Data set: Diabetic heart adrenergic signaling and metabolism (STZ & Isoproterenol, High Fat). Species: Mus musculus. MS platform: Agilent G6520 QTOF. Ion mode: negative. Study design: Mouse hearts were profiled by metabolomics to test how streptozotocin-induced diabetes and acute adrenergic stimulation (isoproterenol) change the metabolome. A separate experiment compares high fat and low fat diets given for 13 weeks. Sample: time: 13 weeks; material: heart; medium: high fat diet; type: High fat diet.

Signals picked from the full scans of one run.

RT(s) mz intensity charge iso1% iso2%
845 317.925 8.4e2 - - -
846 241.948 4.3e3 1 12 35
846 223.980 3.6e3 - - -
846 259.917 2.9e3 - - -
846 281.962 2.5e3 - - -
846 464.903 1.9e3 - - -
846 256.222 1.1e3 - - -
846 482.874 9.8e2 - - -
847 446.938 1.2e3 - - -
847 289.950 1.1e3 - - -
847 361.888 1.1e3 - - -
848 305.923 3.7e3 - - -
848 321.897 3.3e3 1 11 21
848 377.860 1.0e3 - - -
849 379.856 1.1e3 - - -
849 297.911 9.0e2 - - -
849 395.829 8.3e2 - - -
850 315.878 1.2e3 - - -
851 282.082 1.4e3 - - -
852 461.250 1.2e3 - - -
852 420.049 8.6e2 - - -
853 108.894 1.8e3 - - -
853 116.953 1.6e3 - - -
853 172.992 1.0e3 - - -
853 211.069 9.8e2 - - -
854 276.838 2.1e3 - - -
854 310.778 1.5e3 - - -
855 419.043 5.0e3 - - -
855 72.964 1.4e3 - - -
856 222.873 1.3e3 - - -
856 188.895 9.6e2 - - -
856 870.543 9.2e2 - - -
856 198.004 8.9e2 - - -
857 160.051 2.4e3 - - -
857 238.848 2.2e3 - - -
857 358.783 1.3e3 - - -
857 418.046 1.2e3 - - -
857 501.239 9.0e2 - - -
857 350.770 8.3e2 - - -
858 292.812 1.7e3 - - -
858 114.917 1.0e3 - - -
860 156.903 1.6e3 - - -
860 447.245 1.0e3 - - -
861 154.905 4.7e3 - - -
861 443.111 1.0e3 - - -
861 270.833 8.3e2 - - -
862 487.077 3.2e3 1 22 -
862 278.833 1.5e3 - - -
862 312.776 9.2e2 - - -
863 260.867 8.8e2 - - -
863 870.551 8.4e2 - - -
864 525.036 2.8e3 1 18 -
864 523.053 1.2e3 - - -
864 461.251 1.1e3 - - -
864 212.863 8.7e2 - - -
865 540.030 2.4e3 - - -
865 110.891 1.5e3 - - -
865 247.028 1.1e3 - - -
865 374.755 1.0e3 - - -
865 196.911 8.3e2 - - -
867 294.806 1.9e3 - - -
868 489.251 1.1e3 - - -
869 418.051 1.1e3 - - -
869 342.808 8.8e2 - - -
871 423.085 1.0e3 - - -
871 228.834 9.7e2 - - -
872 204.900 2.7e3 - - -
872 381.072 1.4e3 1 28 -
873 423.079 1.2e3 - - -
873 296.803 9.7e2 - - -
874 582.166 2.2e3 - - -
874 260.865 9.4e2 - - -
874 253.034 8.7e2 - - -
876 441.112 2.1e3 - - -
877 156.904 1.4e3 - - -
877 407.260 1.0e3 - - -
878 60.988 1.9e3 - - -
885 138.932 4.8e3 - - -
885 443.114 9.4e2 - - -
887 180.940 1.1e3 - - -
887 489.249 1.1e3 - - -
888 176.034 8.3e2 - - -
891 289.095 1.1e3 - - -
891 603.935 1.1e3 - - -
892 461.257 9.1e2 - - -
893 325.009 9.9e2 - - -
894 245.073 4.6e3 1 20 -
894 260.868 9.3e2 - - -
896 399.011 1.5e3 - - -
896 247.033 1.2e3 - - -
897 383.036 9.7e2 - - -
900 447.249 9.5e2 - - -
902 276.976 2.6e3 - - -
902 261.001 1.2e3 - - -
903 261.003 1.1e3 - - -
904 461.251 1.0e3 1 41 -
904 515.263 8.5e2 - - -
904 298.955 8.4e2 - - -
905 154.906 3.1e3 - - -
905 172.990 9.4e2 - - -
909 489.254 1.2e3 - - -
909 258.024 8.9e2 - - -
911 154.925 3.4e3 - - -
912 116.952 1.6e3 - - -
914 283.248 2.2e3 - - -
916 461.257 1.1e3 - - -
916 488.257 8.3e2 - - -
917 470.235 1.2e3 - - -
919 272.041 2.2e3 - - -
920 289.100 4.7e3 - - -
920 271.090 1.0e3 - - -
920 170.995 9.1e2 - - -
920 249.017 8.5e2 - - -
921 327.051 1.5e3 - - -
923 482.987 3.8e3 1 15 -
923 467.015 1.8e3 - - -
923 258.907 1.1e3 - - -
923 520.954 9.0e2 - - -
925 154.930 3.3e3 - - -
925 122.959 1.3e3 - - -
925 345.073 1.3e3 - - -
926 938.964 1.0e3 - - -
927 461.251 1.2e3 - - -
927 132.020 8.4e2 - - -
927 210.906 8.3e2 - - -
928 116.952 1.5e3 - - -
928 447.251 8.8e2 - - -
930 444.219 8.8e2 - - -
931 461.258 1.3e3 - - -
932 488.261 9.3e2 - - -
934 1009.976 8.7e2 - - -
935 345.068 1.4e3 - - -
935 381.969 1.1e3 - - -
935 449.269 8.9e2 - - -
935 96.962 2.8e3 - - -
935 95.955 1.5e3 - - -
935 346.013 1.3e3 - - -
935 218.022 1.1e3 - - -
935 329.056 9.4e2 - - -
936 365.996 1.2e3 - - -
936 403.965 8.4e2 - - -
937 487.261 2.5e3 - - -
937 78.953 2.1e3 - - -
937 244.045 1.2e3 - - -
937 167.025 1.2e3 - - -
938 272.074 3.5e3 - - -
938 242.066 3.3e3 - - -
938 256.222 1.1e3 - - -
939 328.042 5.1e3 - - -
939 182.047 4.6e3 - - -
939 116.950 1.6e3 - - -
939 529.261 8.7e2 - - -
940 122.974 2.7e3 - - -
940 444.222 1.0e3 - - -
941 503.253 1.3e3 - - -
942 143.036 1.2e3 - - -
942 401.972 8.6e2 - - -
943 461.250 1.4e3 - - -
943 145.050 1.1e3 - - -
943 501.244 1.0e3 - - -
943 488.253 1.0e3 - - -
945 489.255 1.7e3 - - -
945 274.038 1.0e3 - - -
945 288.051 9.5e2 - - -
950 470.235 1.6e3 - - -
952 249.022 9.0e2 - - -
953 198.942 1.4e3 - - -
954 503.253 1.1e3 - - -
957 274.040 1.2e3 - - -
958 461.255 1.4e3 - - -
961 156.931 8.5e2 - - -
963 210.911 8.6e2 - - -
966 256.221 1.0e3 - - -
967 714.137 1.3e3 - - -
969 513.274 1.1e3 - - -
970 247.028 1.9e3 - - -
970 134.885 1.6e3 - - -
970 472.231 9.3e2 - - -
971 345.071 1.5e3 - - -
971 233.913 9.9e2 - - -
972 461.251 1.3e3 - - -
972 177.956 1.1e3 - - -
972 194.898 8.9e2 - - -
973 78.953 2.6e3 - - -
974 161.983 1.4e3 - - -
975 197.956 1.1e3 - - -
975 210.916 1.0e3 - - -
975 447.253 1.0e3 - - -
975 248.958 8.6e2 - - -
976 327.007 8.7e2 - - -
977 194.894 1.2e3 - - -
979 461.257 1.6e3 - - -
982 210.912 9.9e2 - - -
983 515.265 9.5e2 - - -
984 513.269 9.7e2 - - -
985 198.941 1.0e3 - - -
985 449.272 9.8e2 - - -
989 325.009 1.8e3 - - -
990 488.259 1.0e3 - - -
990 196.895 9.6e2 - - -
990 249.020 9.4e2 - - -
991 234.908 1.2e3 - - -
995 959.939 9.6e2 - - -
995 529.265 8.5e2 - - -
996 274.037 1.3e3 - - -
996 210.915 1.2e3 - - -
996 194.893 9.8e2 - - -
998 714.136 1.8e3 1 33 -
1001 303.217 8.5e2 - - -
1002 449.268 9.9e2 - - -
1002 463.253 8.5e2 - - -
1005 325.006 1.8e3 - - -
1006 194.900 1.0e3 - - -
1007 449.273 9.0e2 - - -
1007 513.272 8.5e2 - - -
1007 1121.979 8.5e2 - - -
1008 249.021 9.8e2 - - -
1013 194.898 1.4e3 - - -
1013 447.252 1.3e3 - - -
1013 515.265 9.1e2 - - -
1013 256.221 8.8e2 - - -
1017 207.057 1.6e3 - - -
1019 603.935 1.4e3 - - -
1019 327.006 9.1e2 - - -
1021 248.958 9.7e2 - - -
1024 463.248 9.1e2 - - -
1025 174.943 1.1e3 - - -
1025 339.017 8.3e2 - - -
1026 116.951 1.6e3 - - -
1028 503.251 1.1e3 - - -
1028 488.255 9.2e2 - - -
1028 357.088 8.8e2 - - -
1029 194.897 1.4e3 - - -
1032 116.948 1.4e3 - - -
1033 280.219 1.2e3 - - -
1033 720.795 9.6e2 - - -
1033 434.276 8.5e2 - - -
1034 280.222 1.1e3 - - -
1034 194.893 9.8e2 - - -
1036 325.006 1.6e3 - - -
1036 256.220 9.4e2 - - -
1040 156.935 8.6e2 - - -
1041 198.941 1.5e3 - - -
1041 307.061 1.1e3 - - -
1042 433.275 2.9e3 - - -
1042 828.958 1.3e3 - - -
1044 220.875 1.2e3 - - -
1044 488.260 8.8e2 - - -
1046 447.251 1.0e3 - - -
1052 122.960 1.4e3 - - -
1053 449.269 1.3e3 - - -
1054 434.275 1.0e3 - - -
1054 132.924 9.2e2 - - -
1054 463.252 8.9e2 - - -
1057 256.222 1.0e3 - - -
1058 280.221 1.2e3 - - -
1058 327.001 8.5e2 - - -
1059 463.247 1.0e3 - - -
1061 174.945 1.1e3 - - -
1063 234.909 2.2e3 - - -
1068 282.236 1.0e3 - - -
1068 390.230 8.5e2 - - -
1070 194.899 1.3e3 - - -
1070 444.217 8.3e2 - - -
1073 325.005 1.7e3 - - -
1073 247.027 1.5e3 - - -
1073 959.932 1.0e3 - - -
1076 203.054 1.7e3 - - -
1079 173.946 1.1e3 - - -
1082 217.071 2.2e3 - - -
1082 310.885 1.5e3 - - -
1082 174.944 1.1e3 - - -
1085 447.247 9.9e2 - - -
1087 461.251 1.8e3 - - -
1088 288.894 3.3e3 - - -
1089 207.056 1.5e3 - - -
1090 308.060 9.1e2 - - -
1091 229.069 2.0e3 - - -
1092 194.895 1.4e3 - - -
1093 447.042 1.4e3 - - -
1093 134.885 1.1e3 - - -
1093 463.013 1.1e3 - - -
1094 116.947 1.5e3 - - -
1094 304.045 9.5e2 - - -
1095 214.902 1.7e3 - - -
1096 234.909 2.7e3 - - -
1096 463.250 1.2e3 - - -
1096 408.261 8.5e2 - - -
1097 196.892 1.3e3 - - -
1097 156.933 1.1e3 - - -
1099 407.261 2.8e3 - - -
1101 134.881 9.2e2 - - -
1103 208.921 4.8e3 - - -
1103 287.896 1.4e3 - - -
1103 268.886 1.2e3 - - -
1103 463.243 9.4e2 - - -
1103 177.023 9.1e2 - - -
1104 292.876 2.5e3 - - -
1105 112.979 3.2e3 - - -
1105 233.016 1.6e3 - - -
1106 245.099 2.0e3 - - -
1106 231.084 1.4e3 - - -
1107 357.091 1.5e3 - - -
1107 263.099 9.0e2 - - -
1107 449.272 8.8e2 - - -
1107 488.264 8.5e2 - - -
1108 194.898 1.3e3 - - -
1108 447.253 9.2e2 - - -
1109 233.910 3.3e3 - - -
1109 489.255 1.3e3 - - -
1110 983.963 1.5e3 - - -
1111 210.918 2.4e3 - - -
1111 116.950 1.4e3 - - -
1111 959.945 9.0e2 - - -
1112 377.121 8.9e2 - - -
1113 194.895 1.3e3 - - -
1113 173.946 1.1e3 - - -
1113 275.207 8.6e2 - - -
1114 136.927 2.4e3 - - -
1114 309.085 1.8e3 - - -
1116 364.871 1.4e3 - - -
1116 247.029 1.1e3 - - -
1116 243.082 9.8e2 - - -
1117 144.055 8.9e2 - - -
1118 174.943 1.0e3 - - -
1118 145.049 8.3e2 - - -
1119 71.008 2.6e3 - - -
1119 133.002 9.8e2 - - -
1120 189.044 1.7e3 - - -
1121 218.054 3.8e3 - - -
1122 635.096 1.0e3 - - -
1123 156.020 1.7e3 - - -
1123 322.029 1.5e3 - - -
1123 205.057 8.7e2 - - -
1124 261.044 2.4e3 - - -
1124 114.011 1.9e3 - - -
1125 116.951 1.2e3 - - -
1126 88.033 1.9e3 - - -
1127 644.002 2.2e3 1 30 -
1128 628.029 3.8e3 - - -
1128 629.106 3.6e3 1 26 -
1128 112.038 1.1e3 - - -
1128 194.893 1.1e3 - - -
1128 200.046 9.1e2 - - -
1128 219.054 1.0e3 - - -
1128 200.043 9.7e2 - - -
1128 134.883 8.3e2 - - -
1129 161.035 2.4e3 - - -
1129 189.043 1.5e3 - - -
1129 336.881 1.2e3 - - -
1130 145.042 3.1e3 - - -
1130 434.277 1.0e3 - - -
1131 82.060 5.0e3 - - -
1131 126.047 2.9e3 - - -
1131 250.990 1.6e3 - - -
1131 103.032 1.6e3 - - -
1131 379.053 1.5e3 - - -
1131 477.054 1.4e3 - - -
1132 536.044 1.8e3 1 19 -
1132 328.964 1.3e3 - - -
1132 226.002 1.1e3 - - -
1133 449.269 9.7e2 - - -
1134 173.071 1.3e3 - - -
1134 564.039 1.3e3 - - -
1135 289.019 3.9e3 - - -
1136 300.033 4.6e3 1 14 -
1136 187.086 4.0e3 1 10 -
1136 117.006 1.8e3 - - -
1136 313.024 1.6e3 - - -
1138 154.984 3.2e3 - - -
1138 349.004 2.9e3 - - -
1138 74.018 1.4e3 - - -
1138 157.000 1.3e3 - - -
1138 280.223 1.1e3 - - -
1139 308.976 4.5e3 1 15 18
1139 159.001 3.1e3 - - -
1139 278.023 2.3e3 - - -
1139 313.953 1.8e3 - - -
1139 136.976 1.4e3 - - -
1139 386.952 1.3e3 - - -
1139 542.046 1.1e3 - - -
1139 565.024 1.1e3 - - -
1139 158.005 8.9e2 - - -
1140 138.977 1.3e3 - - -
1140 535.012 9.5e2 - - -
1140 390.236 8.7e2 - - -
1141 170.959 1.7e3 - - -
1141 72.987 1.3e3 - - -
1141 535.017 1.1e3 - - -
1142 240.988 1.1e3 - - -
1143 235.978 3.2e3 - - -
1143 489.252 1.0e3 - - -
1143 447.253 8.6e2 - - -
1148 395.069 1.4e3 - - -
1149 598.010 3.6e3 1 22 15
1149 258.907 2.8e3 - - -
1150 568.043 1.4e3 - - -
1150 288.894 1.2e3 - - -
1150 275.076 1.1e3 - - -
1150 346.039 9.6e2 - - -
